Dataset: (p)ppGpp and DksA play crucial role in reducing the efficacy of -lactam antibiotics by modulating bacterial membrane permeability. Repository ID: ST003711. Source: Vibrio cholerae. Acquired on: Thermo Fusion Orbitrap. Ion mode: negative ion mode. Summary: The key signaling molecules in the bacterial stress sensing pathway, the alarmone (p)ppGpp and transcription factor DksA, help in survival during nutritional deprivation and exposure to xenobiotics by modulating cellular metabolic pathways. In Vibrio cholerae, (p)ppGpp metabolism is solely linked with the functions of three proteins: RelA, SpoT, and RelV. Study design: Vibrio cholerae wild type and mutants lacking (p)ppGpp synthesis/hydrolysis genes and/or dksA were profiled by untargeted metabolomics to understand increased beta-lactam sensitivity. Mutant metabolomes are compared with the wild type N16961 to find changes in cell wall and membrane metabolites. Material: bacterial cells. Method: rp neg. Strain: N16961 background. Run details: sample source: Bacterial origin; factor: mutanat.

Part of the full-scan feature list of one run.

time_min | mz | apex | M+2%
9.74 | 402.9809 | 1.7e4 | -
9.74 | 539.0325 | 1.6e4 | -
9.74 | 496.9852 | 1.6e4 | -
9.74 | 623.0324 | 1.5e4 | -
9.74 | 691.0210 | 1.5e4 | -
9.77 | 561.0170 | 3.2e4 | -
9.77 | 532.9858 | 2.7e4 | -
9.77 | 495.0077 | 2.6e4 | -
9.77 | 509.0042 | 2.5e4 | -
9.77 | 459.3271 | 1.8e4 | -
9.77 | 591.0267 | 1.7e4 | -
9.77 | 471.0252 | 1.7e4 | -
9.77 | 581.0427 | 1.4e4 | -
9.77 | 556.9864 | 1.4e4 | -
9.80 | 543.0075 | 2.9e4 | -
9.80 | 531.0083 | 2.9e4 | -
9.80 | 599.0335 | 2.4e4 | -
9.80 | 557.0047 | 2.1e4 | -
9.80 | 494.9885 | 1.9e4 | -
9.80 | 625.0295 | 1.7e4 | -
9.80 | 588.9923 | 1.7e4 | -
9.80 | 580.9868 | 1.6e4 | -
9.80 | 553.0287 | 1.5e4 | -
9.83 | 687.0074 | 3.3e4 | -
9.83 | 579.0077 | 3.1e4 | -
9.83 | 466.9937 | 3.1e4 | -
9.83 | 513.0163 | 3.0e4 | -
9.83 | 613.0292 | 2.9e4 | -
9.83 | 507.0067 | 2.7e4 | -
9.83 | 551.0130 | 2.7e4 | -
9.83 | 533.0222 | 2.7e4 | -
9.83 | 434.9873 | 2.7e4 | -
9.83 | 560.9981 | 2.5e4 | -
9.83 | 595.0386 | 2.4e4 | -
9.83 | 559.0015 | 2.4e4 | -
9.83 | 681.0169 | 2.4e4 | -
9.83 | 558.9829 | 2.3e4 | -
9.83 | 422.9878 | 2.3e4 | -
9.83 | 562.9957 | 2.3e4 | -
9.83 | 617.0239 | 2.3e4 | -
9.83 | 602.9890 | 2.2e4 | -
9.83 | 501.0168 | 2.2e4 | -
9.83 | 576.9921 | 2.1e4 | -
9.83 | 625.0111 | 2.1e4 | -
9.83 | 539.0139 | 2.1e4 | -
9.83 | 697.0115 | 2.0e4 | -
9.83 | 729.0178 | 1.9e4 | -
9.83 | 612.9928 | 1.8e4 | -
9.83 | 650.9905 | 1.8e4 | -
9.83 | 573.0176 | 1.7e4 | -
9.83 | 675.0457 | 1.7e4 | -
9.83 | 682.9964 | 1.6e4 | -
9.83 | 704.9984 | 1.5e4 | -
9.83 | 731.0135 | 1.4e4 | -
9.83 | 618.9842 | 1.3e4 | -
9.83 | 610.9954 | 1.3e4 | -
9.83 | 715.0022 | 1.3e4 | -
9.86 | 410.9876 | 3.4e4 | -
9.86 | 649.0106 | 3.3e4 | -
9.86 | 596.9982 | 3.0e4 | -
9.86 | 552.9918 | 2.8e4 | -
9.86 | 526.9952 | 2.7e4 | -
9.86 | 524.9981 | 2.4e4 | -
9.86 | 492.9915 | 2.4e4 | -
9.86 | 575.0147 | 2.3e4 | -
9.86 | 713.0232 | 2.2e4 | -
9.86 | 629.0047 | 2.2e4 | -
9.86 | 500.9796 | 2.0e4 | -
9.86 | 516.9931 | 2.0e4 | -
9.86 | 582.9833 | 2.0e4 | -
9.86 | 565.0277 | 1.7e4 | -
9.86 | 542.9890 | 1.7e4 | -
9.86 | 675.0266 | 1.6e4 | -
9.86 | 608.9984 | 1.5e4 | -
9.86 | 679.0012 | 1.5e4 | -
9.86 | 633.0166 | 1.3e4 | -
9.86 | 727.0390 | 1.3e4 | -
9.89 | 378.9810 | 3.2e4 | -
9.89 | 475.0002 | 3.1e4 | -
9.89 | 450.2628 | 2.6e4 | -
9.89 | 528.9917 | 2.3e4 | -
9.89 | 472.9845 | 2.1e4 | -
9.89 | 358.9749 | 2.0e4 | -
9.89 | 607.0203 | 2.0e4 | -
9.89 | 574.9956 | 1.7e4 | -
9.89 | 223.0000 | 1.3e4 | -
9.89 | 609.0360 | 1.3e4 | -
9.92 | 564.9920 | 3.1e4 | -
9.92 | 541.0107 | 2.6e4 | -
9.92 | 519.0072 | 2.5e4 | -
9.92 | 609.0174 | 2.4e4 | -
9.92 | 634.9949 | 2.4e4 | -
9.92 | 571.0193 | 2.2e4 | -
9.92 | 484.9844 | 2.1e4 | -
9.92 | 667.0016 | 2.1e4 | -
9.92 | 544.9860 | 2.0e4 | -
9.92 | 595.0217 | 1.9e4 | -
9.92 | 825.4706 | 1.8e4 | -
9.92 | 627.0449 | 1.8e4 | -
9.92 | 603.0449 | 1.7e4 | -
9.92 | 649.0300 | 1.5e4 | -
9.92 | 657.0359 | 1.4e4 | -
9.92 | 605.0229 | 1.3e4 | -
9.92 | 385.0103 | 1.1e4 | -
9.95 | 548.9982 | 2.7e4 | -
9.95 | 563.0147 | 2.3e4 | -
9.95 | 583.0189 | 2.3e4 | -
9.95 | 536.9982 | 2.1e4 | -
9.95 | 672.9924 | 1.8e4 | -
9.95 | 591.0086 | 1.8e4 | -
9.95 | 570.9832 | 1.8e4 | -
9.95 | 699.0075 | 1.7e4 | -
9.95 | 566.9883 | 1.7e4 | -
9.95 | 623.0139 | 1.6e4 | -
9.95 | 621.0351 | 1.5e4 | -
9.95 | 657.0173 | 1.5e4 | -
9.95 | 640.9862 | 1.4e4 | -
9.95 | 653.0421 | 1.4e4 | -
9.95 | 554.9885 | 1.3e4 | -
9.95 | 653.0233 | 1.1e4 | -
9.98 | 569.0035 | 3.0e4 | -
9.98 | 504.9913 | 2.6e4 | -
9.98 | 581.0051 | 2.5e4 | -
9.98 | 639.0267 | 1.9e4 | -
9.98 | 603.0254 | 1.8e4 | -
9.98 | 693.0169 | 1.8e4 | -
9.98 | 751.0200 | 1.7e4 | -
9.98 | 614.9894 | 1.7e4 | -
9.98 | 578.9886 | 1.3e4 | -
9.98 | 641.0047 | 1.3e4 | -
9.98 | 546.9821 | 1.2e4 | -
9.98 | 783.0266 | 1.2e4 | -
9.98 | 594.9838 | 1.1e4 | -
10.01 | 589.0103 | 2.0e4 | -
10.01 | 575.2503 | 2.0e4 | -
10.04 | 772.4673 | 2.5e4 | -
10.04 | 855.4623 | 2.3e4 | -
10.04 | 735.4821 | 1.4e4 | -
10.04 | 671.0329 | 1.4e4 | -
10.04 | 769.0105 | 1.4e4 | -
10.04 | 452.9779 | 1.3e4 | -
10.04 | 737.0042 | 1.2e4 | -
10.07 | 601.0100 | 2.3e4 | -
10.07 | 607.0004 | 1.9e4 | -
10.07 | 174.0019 | 1.8e4 | -
10.07 | 522.9815 | 1.6e4 | -
10.07 | 428.9781 | 1.6e4 | -
10.07 | 160.8419 | 1.4e4 | -
10.07 | 228.9906 | 1.4e4 | -
10.07 | 643.0017 | 1.3e4 | -
10.07 | 534.9820 | 1.1e4 | -
10.10 | 598.9957 | 1.7e4 | -
10.10 | 160.9760 | 1.7e4 | -
10.10 | 307.1375 | 1.4e4 | -
10.10 | 247.0008 | 1.2e4 | -
10.10 | 306.9986 | 1.0e4 | -
10.13 | 918.4707 | 2.2e4 | -
10.13 | 799.4863 | 1.8e4 | -
10.13 | 619.0006 | 1.6e4 | -
10.13 | 621.0165 | 1.6e4 | -
10.13 | 159.9792 | 1.5e4 | -
10.13 | 332.9979 | 1.4e4 | -
10.13 | 840.4548 | 1.2e4 | -
10.13 | 689.0233 | 1.1e4 | -
10.13 | 490.9750 | 1.1e4 | -
10.16 | 777.5041 | 2.1e4 | -
10.16 | 586.9940 | 2.0e4 | -
10.16 | 656.9970 | 1.1e4 | -
10.19 | 774.5377 | 2.5e4 | -
10.19 | 685.4816 | 1.2e4 | -
10.19 | 145.0505 | 1.1e4 | -
10.19 | 218.9885 | 9.7e3 | -
10.19 | 415.0011 | 8.6e3 | -
10.22 | 632.4300 | 2.7e4 | -
10.22 | 561.2711 | 2.3e4 | -
10.22 | 408.9718 | 1.3e4 | -
10.22 | 251.0926 | 1.2e4 | -
10.22 | 91.0140 | 9.8e3 | -
10.22 | 191.9462 | 8.9e3 | -
10.25 | 249.1532 | 2.7e4 | -
10.25 | 256.9855 | 9.0e3 | -
10.28 | 285.2068 | 1.2e4 | -
10.31 | 980.6642 | 3.2e4 | -
10.31 | 469.1103 | 2.5e4 | -
10.31 | 954.6481 | 1.0e4 | -
10.34 | 307.1586 | 2.6e4 | -
10.34 | 266.3014 | 1.3e4 | -
10.34 | 264.0022 | 1.3e4 | -
10.37 | 351.2906 | 1.4e4 | -
10.37 | 70.1168 | 1.2e4 | -
10.40 | 297.2155 | 2.1e4 | -
10.40 | 298.5217 | 1.5e4 | -
10.40 | 295.7940 | 1.4e4 | -
10.40 | 297.2069 | 9.0e3 | -
10.40 | 299.2591 | 8.7e3 | -
10.40 | 354.9836 | 5.3e3 | -
10.40 | 142.9924 | 5.1e3 | -
10.43 | 355.1117 | 3.2e4 | -
10.43 | 321.1531 | 1.3e4 | -
10.43 | 357.1088 | 1.0e4 | -
